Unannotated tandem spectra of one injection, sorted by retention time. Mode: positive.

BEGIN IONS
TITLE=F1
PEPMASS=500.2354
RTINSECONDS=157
110.0716 6
116.0691 29
129.1017 14
130.0489 7
143.0426 6
185.0560 50
187.1079 11
199.1783 8
215.1383 14
240.0976 41
242.0766 8
258.1077 31
268.0936 100
269.0951 15
286.1041 47
287.1033 8
339.1655 27
367.1600 19
END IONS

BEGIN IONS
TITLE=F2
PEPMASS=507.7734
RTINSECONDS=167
110.0702 32
155.0927 22
191.0815 13
208.1081 12
217.1179 100
218.1209 12
235.1186 13
249.0975 10
266.1244 39
314.1709 60
345.1667 25
346.1518 21
363.1777 36
446.2135 14
473.2261 17
474.2104 31
476.2616 10
491.2344 13
END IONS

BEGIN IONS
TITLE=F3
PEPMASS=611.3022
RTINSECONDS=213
120.0787 17
127.0847 17
155.0805 78
159.0771 19
173.0956 16
187.0717 32
197.1289 23
213.1241 15
215.1384 20
229.1561 16
230.1118 14
243.1331 51
256.1295 19
284.1235 98
285.1252 16
318.1638 15
415.2173 100
416.2186 26
END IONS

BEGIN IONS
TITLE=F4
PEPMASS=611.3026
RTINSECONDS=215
116.0682 39
120.0788 42
129.1012 43
155.0804 53
183.1483 77
197.1267 38
211.1435 60
213.1227 64
215.1362 35
229.1549 46
230.1129 67
279.1312 52
284.1241 100
320.1590 44
326.2040 47
415.2172 84
416.2198 38
609.3139 44
END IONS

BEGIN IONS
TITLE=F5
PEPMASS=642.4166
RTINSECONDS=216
86.0960 30
159.0919 17
185.1643 14
197.1289 9
213.1598 19
214.1537 15
228.1317 11
229.1524 16
242.1494 100
243.1507 9
313.2234 13
327.2376 14
341.2184 24
355.2329 54
356.2366 12
426.3082 12
454.3007 33
576.2412 16
END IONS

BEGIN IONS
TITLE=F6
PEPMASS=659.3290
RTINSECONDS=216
120.0803 56
136.0752 62
155.0799 72
169.0963 63
169.1344 67
183.1470 90
197.1256 61
211.1430 64
229.1535 60
245.1249 72
268.1666 65
285.1564 67
326.2070 100
327.2076 53
593.2179 65
657.2156 76
657.3807 66
659.3316 68
END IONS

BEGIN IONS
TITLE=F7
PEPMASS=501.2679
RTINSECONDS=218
110.0701 24
116.0690 23
120.0793 35
127.0877 20
136.0750 45
148.0740 25
155.0801 28
169.1342 50
181.0986 41
183.1451 18
204.1373 46
213.1214 22
215.1380 100
226.1174 25
245.1269 18
260.1130 20
261.1601 50
292.1285 18
END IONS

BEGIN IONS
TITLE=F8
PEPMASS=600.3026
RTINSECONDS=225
120.0814 67
132.0795 80
164.0439 47
164.0832 65
166.0610 64
183.1505 95
201.1375 95
211.1426 73
213.1237 44
215.1387 48
229.1402 69
233.1267 48
249.1341 100
257.1255 80
277.1282 70
279.1464 91
326.2079 47
356.1797 39
END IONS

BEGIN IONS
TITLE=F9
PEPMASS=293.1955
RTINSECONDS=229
110.0709 10
139.0485 10
153.0559 11
156.1362 10
157.0538 10
171.0705 14
175.0659 15
189.0791 22
194.0855 35
212.0977 62
213.1013 15
223.1176 9
230.1091 100
231.1075 18
232.1122 11
239.1112 18
248.1174 41
257.1169 13
END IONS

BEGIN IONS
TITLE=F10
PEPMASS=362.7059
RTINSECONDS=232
116.0708 79
120.0806 21
127.0864 24
138.1272 8
155.0818 76
156.0860 8
172.1133 12
183.1494 38
184.1527 9
217.1339 100
218.1355 17
240.1687 11
245.1288 45
246.1315 10
252.1350 16
257.1299 12
302.1479 9
337.2214 9
END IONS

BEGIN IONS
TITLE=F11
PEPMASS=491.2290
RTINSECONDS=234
104.0508 6
116.0688 19
120.0787 9
130.0644 4
170.0602 2
206.0978 12
207.1022 2
213.1220 100
214.1256 13
229.1519 2
251.1198 12
252.1202 3
279.1121 3
END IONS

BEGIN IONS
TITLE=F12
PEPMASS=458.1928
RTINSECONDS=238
86.0939 15
116.0708 13
117.0726 10
120.0809 10
130.0490 10
154.0499 9
169.1338 15
183.1470 19
196.0918 14
197.1263 8
202.0525 16
214.1011 11
229.1525 100
230.1532 16
243.1694 12
244.1702 8
263.1394 9
360.1865 9
END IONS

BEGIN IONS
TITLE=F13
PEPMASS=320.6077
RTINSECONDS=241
120.0784 43
154.0178 51
167.0819 54
171.0456 31
172.0258 83
188.0347 38
190.0381 46
200.0716 35
208.0477 34
228.0999 66
251.0916 65
265.0881 31
274.0948 100
299.0343 35
303.0686 40
303.0970 33
308.0305 55
317.0445 53
END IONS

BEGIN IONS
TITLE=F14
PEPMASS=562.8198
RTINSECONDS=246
118.0845 30
120.0795 55
171.1481 71
195.1125 41
199.1068 100
208.1054 25
217.1334 65
227.1025 84
229.1184 36
245.1262 76
326.1703 26
342.1813 58
344.1793 58
358.2094 34
427.2674 43
455.2643 87
456.2650 32
472.2896 47
END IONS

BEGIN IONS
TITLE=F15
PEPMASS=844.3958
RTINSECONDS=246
130.0626 20
159.0912 48
214.0961 37
229.1536 100
230.1551 19
300.1891 18
345.1695 43
346.1692 11
359.1328 20
373.1628 26
430.1704 41
431.1731 11
545.2107 11
588.2523 34
589.2571 16
616.2488 54
617.2527 20
844.3961 49
END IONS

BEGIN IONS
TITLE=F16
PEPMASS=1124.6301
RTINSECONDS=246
314.1757 9
342.1761 10
344.1842 10
360.1852 9
455.2613 14
472.2360 13
472.2899 11
583.3214 43
584.3256 13
625.2485 9
653.4016 12
781.4543 47
782.4606 21
827.4323 14
926.4924 100
927.4943 35
928.4951 16
1124.6306 55
END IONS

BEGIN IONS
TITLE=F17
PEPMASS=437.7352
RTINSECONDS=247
110.0714 19
116.0676 76
120.0784 31
132.0748 21
134.0694 64
138.0776 21
201.1170 21
206.1297 34
222.0939 21
233.1372 29
247.1569 100
248.1544 27
253.1387 21
261.1287 20
275.1471 29
346.2216 18
382.1519 19
408.1836 21
END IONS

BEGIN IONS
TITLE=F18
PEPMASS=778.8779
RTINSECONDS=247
120.0780 7
129.1017 18
136.0769 5
159.0908 12
169.0968 6
199.1781 7
212.1006 9
215.1327 4
227.1022 7
227.1675 4
229.1535 100
230.1562 14
276.1694 10
300.1907 11
438.1953 11
545.2034 6
624.2667 4
658.3396 4
END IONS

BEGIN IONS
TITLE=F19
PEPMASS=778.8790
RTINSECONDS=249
86.0962 4
116.0668 6
120.0794 6
129.1012 19
130.0632 6
159.0909 19
183.1481 5
199.1073 5
212.1047 6
215.1374 5
229.1533 100
230.1560 15
231.1561 5
276.1688 9
300.1864 9
326.2070 7
341.1825 5
438.1967 8
END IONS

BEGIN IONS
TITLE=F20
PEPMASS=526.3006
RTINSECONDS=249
86.0978 20
127.0844 16
144.0797 25
158.0825 26
171.0907 100
181.0959 25
199.0832 20
215.1379 64
216.1389 19
227.1538 88
228.1573 15
268.1440 29
284.1733 31
312.1701 37
395.2273 53
396.2290 17
413.2179 31
526.2958 27
END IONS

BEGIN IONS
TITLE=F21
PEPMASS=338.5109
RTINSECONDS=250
93.0402 15
95.0609 19
110.0691 100
120.0784 17
130.0851 13
158.0805 14
174.0606 15
174.1236 17
179.1217 13
181.1344 21
184.1049 16
209.1329 19
210.1172 14
213.0974 14
213.9640 15
217.1304 17
244.1629 21
283.1718 14
END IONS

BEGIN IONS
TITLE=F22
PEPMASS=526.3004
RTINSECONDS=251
86.0958 41
102.0540 49
110.0730 70
116.0702 42
144.0835 62
158.0841 48
171.0905 75
172.1045 48
181.0968 55
183.1509 46
197.1284 53
213.1240 59
215.0967 45
215.1369 52
227.1541 100
228.1576 44
395.2243 60
413.2195 53
END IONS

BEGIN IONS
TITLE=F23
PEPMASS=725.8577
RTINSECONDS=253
86.0978 29
120.0792 100
148.0590 26
169.1331 59
171.1125 28
173.1250 28
197.1263 42
199.1070 36
229.1534 35
243.1315 25
245.1274 23
261.1436 37
330.1804 57
344.1950 29
449.1681 44
459.2437 28
645.2752 30
646.2844 23
END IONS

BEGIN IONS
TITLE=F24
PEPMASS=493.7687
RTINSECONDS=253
116.0686 100
120.0797 25
129.1006 32
130.0634 41
136.0748 91
148.0600 23
155.0824 44
183.1484 34
213.1555 28
217.1316 73
229.1117 28
235.1433 45
240.1734 23
245.1257 38
247.1481 23
252.1321 39
254.1506 24
337.2247 44
END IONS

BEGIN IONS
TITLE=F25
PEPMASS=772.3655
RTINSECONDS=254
86.0954 17
120.0797 100
155.0815 17
159.0960 14
169.1329 34
183.1119 34
197.1265 25
201.0860 37
201.1218 27
230.1129 15
243.1330 14
245.1266 25
254.1517 16
330.1821 24
360.1864 32
552.2640 20
598.7760 17
672.3058 17
END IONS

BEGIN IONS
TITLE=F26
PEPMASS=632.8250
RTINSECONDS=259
86.0949 27
120.0623 19
120.0790 39
169.1318 100
170.1369 20
187.1413 17
197.1264 39
215.1393 14
217.1337 33
231.1137 19
233.1470 20
244.1243 14
326.1685 30
344.1433 25
441.1953 85
442.1981 15
512.2708 24
540.2658 26
END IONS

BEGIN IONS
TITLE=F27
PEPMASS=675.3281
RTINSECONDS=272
86.0960 41
136.0728 44
142.1218 84
159.0923 48
169.1336 36
187.1410 53
199.1065 76
211.1408 52
215.1377 55
227.1010 100
229.1560 29
233.1280 54
261.1241 65
276.1608 28
325.1395 64
353.1381 31
427.2570 27
673.3422 37
END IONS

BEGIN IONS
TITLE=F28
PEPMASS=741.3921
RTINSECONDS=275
120.0799 30
129.0993 9
211.1441 9
217.1319 100
218.1350 16
233.1650 13
237.1217 33
238.1262 8
245.1274 98
246.1307 18
261.1589 17
267.1453 14
295.1430 12
358.2052 11
384.1886 8
392.1952 19
481.2398 69
482.2467 23
END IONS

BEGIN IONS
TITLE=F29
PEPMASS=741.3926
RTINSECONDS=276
120.0803 66
143.1174 17
169.0930 17
172.0938 23
217.1320 100
218.1311 17
233.1622 19
237.1182 32
245.1262 88
246.1313 25
261.1583 33
267.1429 22
295.1429 39
392.1954 49
393.2004 20
481.2412 90
482.2464 34
741.3871 19
END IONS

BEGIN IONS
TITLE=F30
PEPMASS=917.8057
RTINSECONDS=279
130.0650 41
159.0911 100
169.1324 19
182.0784 29
183.1464 34
211.1464 42
224.1022 53
243.1315 21
261.0886 34
295.1691 20
311.1283 27
343.1745 25
424.2124 20
684.3404 22
771.8815 31
797.4198 40
815.4314 19
821.9152 23
END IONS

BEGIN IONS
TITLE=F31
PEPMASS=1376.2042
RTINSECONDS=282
211.1402 21
280.1673 22
355.1950 21
396.2297 19
424.2331 36
443.2263 23
479.2488 31
536.2776 37
623.2993 47
786.3616 28
786.4087 18
787.3643 19
815.4251 23
996.4990 100
997.5076 56
998.5288 24
1109.5836 25
1376.2098 23
END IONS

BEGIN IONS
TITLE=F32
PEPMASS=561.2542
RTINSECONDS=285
120.0804 25
183.1503 26
310.1547 33
394.1955 38
394.6885 29
430.1809 31
430.6919 34
441.2173 37
441.7146 57
442.2153 20
475.7241 31
490.7143 30
498.7245 30
511.7186 22
525.2640 36
525.7639 41
526.2667 23
561.2545 100
END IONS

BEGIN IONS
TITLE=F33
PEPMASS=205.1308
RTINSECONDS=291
79.0580 12
97.9901 11
102.0975 10
103.0531 29
104.0605 11
105.0692 100
106.0721 15
106.0754 12
129.0779 10
130.0966 11
153.0676 12
154.0184 11
156.9930 10
161.1093 10
164.0140 10
167.9551 12
172.0631 11
205.1310 10
END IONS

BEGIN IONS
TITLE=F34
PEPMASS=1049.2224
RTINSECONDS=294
86.0953 27
120.0802 100
129.1028 55
169.1320 52
173.1269 33
183.1123 28
197.1292 52
201.1215 44
330.1426 28
330.1814 73
331.1760 27
344.1958 52
645.2858 30
792.3522 27
933.1586 35
933.4911 42
933.8264 29
982.5286 27
END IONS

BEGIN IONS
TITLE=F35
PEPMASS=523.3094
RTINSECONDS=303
84.0814 57
87.1005 62
110.1148 51
116.0693 52
152.0807 51
172.0943 100
184.1344 57
197.1269 71
257.0574 74
285.1530 57
309.1749 84
310.1806 55
318.1345 53
345.6888 53
373.7635 56
412.1801 55
413.6625 55
436.4549 53
END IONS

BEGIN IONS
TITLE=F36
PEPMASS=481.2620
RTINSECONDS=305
110.0698 11
122.0730 11
136.0720 11
140.0824 12
152.1151 11
167.0882 10
171.1094 13
172.0963 18
187.0103 11
235.1650 13
242.1078 15
250.1803 12
255.1046 11
269.9015 11
285.1262 11
385.0305 10
390.2042 13
481.2626 100
END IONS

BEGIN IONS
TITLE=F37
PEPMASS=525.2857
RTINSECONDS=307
120.0782 12
152.1028 11
166.0672 13
171.1103 11
184.0674 10
197.1268 14
231.0920 12
280.0372 10
292.2084 11
327.1904 10
352.1292 12
412.4628 10
427.5188 11
441.1536 13
478.0059 10
495.8578 12
498.7524 10
525.2848 100
END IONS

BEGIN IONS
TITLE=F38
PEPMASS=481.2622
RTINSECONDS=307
129.1016 12
172.1004 13
186.1143 15
188.0727 12
199.0670 8
248.1173 8
252.0845 8
254.1022 12
255.1007 9
291.1667 8
307.2741 8
357.1734 9
383.0594 8
390.0394 8
437.2736 8
461.2537 8
467.7441 8
481.2613 100
END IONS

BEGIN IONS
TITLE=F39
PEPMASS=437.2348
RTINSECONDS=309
110.0701 10
115.0543 8
116.0714 8
129.1019 8
143.0173 9
155.0935 8
166.0901 8
170.0924 8
195.0404 8
203.0722 9
219.1686 11
241.0325 8
280.1438 27
308.1410 10
337.0689 8
341.1467 8
356.9366 9
437.2351 100
END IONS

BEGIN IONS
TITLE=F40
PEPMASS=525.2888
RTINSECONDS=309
110.0710 18
121.0669 10
142.1107 10
185.0986 10
187.1039 12
197.1283 16
209.0647 9
277.0115 9
292.0586 12
292.1097 12
315.3546 9
339.2841 10
345.0349 10
348.1026 10
360.1208 13
445.6976 11
510.8776 10
525.2866 100
END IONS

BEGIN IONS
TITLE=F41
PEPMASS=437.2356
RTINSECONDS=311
111.0764 8
129.0999 12
130.0826 10
131.0275 8
167.0470 9
197.1252 9
228.0619 8
230.0414 8
247.1348 9
254.0955 9
263.9196 9
266.0163 8
305.0270 10
313.2138 9
397.2128 9
425.7078 8
435.2659 13
437.2351 100
END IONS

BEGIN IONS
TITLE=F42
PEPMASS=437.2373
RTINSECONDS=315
84.0443 9
88.0360 10
139.0608 9
164.9877 9
171.1075 9
179.0902 9
195.0625 9
223.0970 10
231.0616 10
231.0888 9
233.1902 20
239.2458 10
240.0881 10
259.1010 9
311.1081 11
367.0797 9
384.9795 9
437.2346 100
END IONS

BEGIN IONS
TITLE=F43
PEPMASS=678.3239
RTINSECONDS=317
102.0596 10
110.0723 12
116.0688 18
183.1481 100
199.0780 7
211.1427 79
212.1490 11
229.1528 21
240.0366 30
258.0505 40
306.1945 8
325.1295 94
326.1317 31
326.2056 39
353.1225 59
354.1237 10
450.1777 25
563.2977 9
END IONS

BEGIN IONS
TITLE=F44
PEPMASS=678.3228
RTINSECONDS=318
116.0685 14
136.0750 6
183.1495 56
184.1520 8
211.1440 44
212.1463 8
229.1523 7
230.1604 7
240.0406 5
258.0505 27
259.0544 7
325.1287 100
326.1312 14
326.2056 21
353.1220 64
354.1290 11
450.1737 11
451.1747 9
END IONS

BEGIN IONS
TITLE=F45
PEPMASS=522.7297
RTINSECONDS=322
116.0692 46
123.1403 52
138.0559 100
144.0698 48
168.0641 76
169.1344 59
172.0931 55
186.0706 65
201.0066 46
270.0972 46
281.1749 49
298.0061 46
299.1841 50
317.2023 82
331.2124 47
361.0603 53
517.2614 98
518.2797 51
END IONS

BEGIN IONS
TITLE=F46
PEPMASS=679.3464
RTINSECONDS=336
102.0595 5
103.0398 6
105.0696 5
146.1123 5
212.1510 6
257.1560 7
258.1292 6
268.1440 5
324.2124 6
334.1863 6
348.2730 5
406.8899 5
517.3020 12
586.7755 6
644.5961 8
677.3210 8
677.3587 5
679.3511 100
END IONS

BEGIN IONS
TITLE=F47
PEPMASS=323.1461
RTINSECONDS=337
81.0679 10
125.0669 11
139.0045 10
151.0772 10
186.0138 11
186.0599 10
188.0281 10
195.0458 17
215.0349 13
225.0491 10
231.0525 11
251.1248 37
260.0120 37
278.0207 22
290.0256 11
308.0338 26
317.1041 10
323.1477 100
END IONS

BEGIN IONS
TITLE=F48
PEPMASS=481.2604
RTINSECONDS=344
160.1317 6
172.0973 10
210.2154 6
213.1393 7
235.1098 6
245.0640 6
247.0846 6
248.1136 7
254.0978 10
261.1301 6
295.1812 6
302.9576 8
334.2061 6
337.1342 8
349.9516 7
367.2013 6
408.2300 7
481.2606 100
END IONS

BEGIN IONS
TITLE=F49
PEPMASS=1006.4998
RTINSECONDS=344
58.9924 3
84.0479 4
111.0155 3
121.1302 3
126.0553 18
138.0529 18
144.0673 3
168.0653 18
186.0748 24
204.0866 100
205.0908 12
296.1307 3
366.1380 73
367.1429 20
526.2717 3
608.1138 3
719.5795 3
724.5630 3
END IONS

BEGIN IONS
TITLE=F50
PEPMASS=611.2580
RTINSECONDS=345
98.9835 8
114.8538 8
129.1049 7
135.0465 7
138.0569 8
155.0111 16
211.1407 8
229.0540 8
231.1521 7
234.9776 7
285.2411 100
286.2456 16
359.0424 7
372.0626 8
372.6686 7
379.6583 7
381.1742 8
469.1932 9
END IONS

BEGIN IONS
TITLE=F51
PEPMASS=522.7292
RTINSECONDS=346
99.0476 20
131.0009 17
138.0533 100
144.0645 16
150.0542 16
158.9958 38
168.0665 58
173.0128 17
177.0089 17
186.0772 46
203.0186 28
204.0854 30
219.0169 31
311.0662 19
340.1521 19
348.1274 17
360.6751 23
517.2687 47
END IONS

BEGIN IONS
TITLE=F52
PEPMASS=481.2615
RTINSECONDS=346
107.9684 7
132.1058 8
145.0545 9
152.9839 7
170.9982 8
172.0954 15
188.0744 8
191.0303 9
219.1007 8
243.1344 8
286.9682 8
324.6742 8
329.1055 7
344.0862 8
375.1075 7
432.1998 7
475.1237 7
481.2612 100
END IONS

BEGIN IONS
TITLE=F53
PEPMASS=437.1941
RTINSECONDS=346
77.0646 69
110.1043 100
110.9820 72
126.0916 65
140.9919 68
197.0279 65
207.0457 72
219.0188 67
227.0392 69
231.1240 69
237.1074 68
259.1380 94
280.9256 71
284.9547 65
322.1718 72
352.2871 77
357.8268 66
430.4577 73
END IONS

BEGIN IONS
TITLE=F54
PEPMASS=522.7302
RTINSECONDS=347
126.0542 43
138.0542 100
144.0641 15
158.9967 30
168.0662 60
186.0751 35
189.0074 16
201.0088 23
203.0229 17
204.0870 32
242.0321 15
268.1449 17
293.0518 18
311.0641 34
317.1981 15
441.7025 18
517.2674 55
518.2686 21
END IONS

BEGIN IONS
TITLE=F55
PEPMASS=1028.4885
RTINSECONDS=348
138.0543 4
168.0657 5
186.0758 7
204.0866 16
351.6674 4
366.1402 9
441.6970 4
517.2687 5
522.7302 28
523.2305 11
523.7343 7
550.1709 8
786.8253 4
1025.4806 6
1025.9878 7
1026.4773 6
1026.9852 5
1028.4902 100
END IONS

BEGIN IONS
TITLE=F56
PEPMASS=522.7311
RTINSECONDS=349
110.9755 22
130.9995 31
138.0550 100
139.0573 28
144.0645 45
158.9964 51
168.0653 71
170.9965 28
186.0768 62
201.0052 31
204.0864 39
219.0191 35
293.0546 28
311.0636 26
317.2027 29
348.1322 22
517.2675 89
518.2714 28
END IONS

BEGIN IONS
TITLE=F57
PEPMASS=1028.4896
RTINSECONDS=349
138.0532 5
168.0640 5
186.0762 6
204.0867 19
332.1313 3
360.6644 3
366.1362 10
517.2774 3
522.7313 12
523.2301 11
523.7230 5
550.1735 3
786.3272 7
864.3874 3
1025.4751 4
1026.0049 8
1026.4855 5
1028.4896 100
END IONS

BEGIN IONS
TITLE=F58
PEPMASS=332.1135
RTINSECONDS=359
98.9832 18
117.0693 12
118.9216 12
136.9316 79
154.9423 52
163.1290 13
172.9523 52
210.9676 39
216.8964 41
228.9753 16
234.9060 86
238.9003 13
252.9183 100
270.9300 27
272.9229 48
290.9352 67
308.9436 72
326.9562 17
END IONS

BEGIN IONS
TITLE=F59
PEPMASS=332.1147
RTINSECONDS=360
118.9244 15
119.0977 18
136.9310 87
154.9421 56
172.9523 19
190.9654 18
192.9579 53
210.9694 16
216.8973 48
228.9744 53
234.9062 65
246.9868 25
252.9180 100
270.9265 52
272.9228 34
290.9350 74
308.9453 78
326.9533 19
END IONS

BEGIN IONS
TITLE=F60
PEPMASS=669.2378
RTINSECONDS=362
120.0803 20
198.9728 100
216.9788 23
225.2519 17
278.9398 23
291.0206 35
299.2556 51
300.2622 28
329.2718 19
352.9765 70
370.9931 22
423.1871 64
437.1893 60
515.2352 48
571.1691 18
575.1928 20
577.1897 29
669.2363 90
END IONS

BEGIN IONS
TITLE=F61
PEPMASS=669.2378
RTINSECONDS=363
198.9751 100
278.9401 30
291.0181 27
299.2581 43
334.9642 18
352.9738 53
423.1899 61
423.2589 19
424.1873 21
437.1883 34
438.1953 50
515.2349 75
535.2267 21
548.7427 21
577.1913 38
625.2543 18
666.3625 19
669.2381 82
END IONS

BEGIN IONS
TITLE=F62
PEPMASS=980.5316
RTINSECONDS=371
145.0499 6
340.1645 6
360.6757 4
387.2642 4
498.2944 6
498.7938 5
499.2932 4
533.8001 7
579.3196 25
579.8191 15
580.3258 8
614.3229 5
660.3492 100
660.8492 78
661.3500 25
661.8543 13
662.3475 6
663.3623 5
END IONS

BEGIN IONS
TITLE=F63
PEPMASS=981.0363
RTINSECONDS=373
99.0418 11
281.7362 11
340.1605 16
349.1703 18
381.6872 11
498.2995 24
517.2715 20
533.7949 16
579.3281 35
579.8217 21
614.3298 23
660.3444 100
660.8525 83
661.3520 31
661.8451 14
662.3591 13
663.3523 14
910.3956 13
END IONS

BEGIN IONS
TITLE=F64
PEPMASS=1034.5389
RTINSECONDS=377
126.0547 17
127.0414 3
138.0549 17
144.0663 5
168.0655 15
186.0763 24
187.0775 2
204.0869 100
205.0893 9
366.1392 89
366.2091 3
367.1431 15
368.1445 3
END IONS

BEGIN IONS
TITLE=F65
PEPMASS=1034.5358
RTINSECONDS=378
115.9730 2
126.0552 21
138.0556 14
144.0663 3
168.0660 14
169.0688 4
186.0758 42
187.0786 4
204.0868 100
205.0911 8
206.0879 4
366.1389 76
367.1420 11
368.1464 7
397.2957 2
398.3000 2
415.3051 3
791.3189 2
END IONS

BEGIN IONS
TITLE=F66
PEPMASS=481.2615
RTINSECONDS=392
85.0075 6
85.1010 8
97.1047 8
130.0917 7
147.0318 7
170.0354 8
172.1024 6
238.0392 7
251.1700 7
254.0985 9
281.1292 8
291.2068 6
311.0721 11
323.1613 6
365.2124 8
403.6888 6
425.1135 6
481.2613 100
END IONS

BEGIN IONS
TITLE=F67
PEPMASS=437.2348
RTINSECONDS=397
131.0014 7
158.0836 11
172.0999 13
172.1234 9
179.1091 11
179.1383 7
196.0218 7
222.1245 8
237.0100 8
254.9362 9
255.0156 8
258.0689 7
260.1103 7
297.1495 8
301.0859 7
397.2648 8
406.1932 8
437.2375 100
END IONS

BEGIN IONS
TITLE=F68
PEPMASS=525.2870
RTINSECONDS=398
86.0977 7
109.0639 7
213.0090 7
222.9961 7
227.0784 7
249.1138 8
260.0619 8
296.0298 8
309.0326 10
312.0416 13
324.3988 8
329.1384 11
341.9807 8
368.3645 7
382.1960 7
453.6687 8
459.8499 8
525.2897 100
END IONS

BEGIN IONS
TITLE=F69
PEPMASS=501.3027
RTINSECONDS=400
83.9952 14
87.0430 18
110.9739 17
172.0987 14
219.0216 17
229.0987 14
243.0955 16
343.1450 15
358.0606 14
360.2040 16
416.2218 14
437.0616 15
441.2189 14
445.7105 14
459.1684 15
470.1867 22
498.2598 16
501.3010 100
END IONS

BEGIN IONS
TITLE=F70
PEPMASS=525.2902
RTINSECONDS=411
109.1033 8
136.0676 9
157.0378 7
161.0841 7
172.0942 7
198.0081 7
213.0959 7
245.1420 7
270.1464 7
290.9251 6
294.2129 7
299.1604 6
313.0350 8
335.0136 9
380.2126 9
484.2534 7
523.3259 11
525.2885 100
END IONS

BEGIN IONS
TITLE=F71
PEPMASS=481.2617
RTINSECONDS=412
86.0979 7
133.1041 8
158.0907 7
159.0347 6
172.0979 11
173.0190 6
174.0481 7
180.9708 8
186.1116 7
240.0855 15
254.1750 8
282.1535 8
293.0632 7
373.2221 7
375.1524 7
423.7623 7
432.0643 7
481.2601 100
END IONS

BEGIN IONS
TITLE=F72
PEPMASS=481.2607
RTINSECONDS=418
147.0365 6
172.0963 10
177.0927 4
192.9832 5
212.0924 7
213.9355 5
223.1445 4
226.0730 4
236.2450 4
254.1056 5
255.1074 6
257.1402 6
272.0678 5
276.9916 4
332.2362 6
391.4380 4
431.7004 4
481.2613 100
END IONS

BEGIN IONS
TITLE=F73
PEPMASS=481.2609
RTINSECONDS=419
101.0599 6
158.0784 5
183.1781 5
186.1467 6
194.8572 5
198.0949 5
240.0891 5
264.9734 5
278.9019 5
328.3526 5
364.1684 6
405.1856 6
422.2574 5
441.0683 5
446.7011 5
455.7753 5
479.2567 16
481.2615 100
END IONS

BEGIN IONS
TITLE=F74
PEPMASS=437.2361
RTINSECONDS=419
91.0551 8
96.0888 10
97.0636 8
109.1013 7
130.0849 7
175.1170 7
227.0514 7
233.1057 7
270.3099 7
285.1060 8
311.0767 7
311.1854 9
321.2415 6
331.1139 7
345.1345 7
345.2269 7
388.2628 9
437.2367 100
END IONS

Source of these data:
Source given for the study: environmental samples
MS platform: maXis
Preparation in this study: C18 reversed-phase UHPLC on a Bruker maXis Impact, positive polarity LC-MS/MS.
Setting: cave
Material: bacterial isolate
Study: Cave Bacteria Metabolic Profiling
Repository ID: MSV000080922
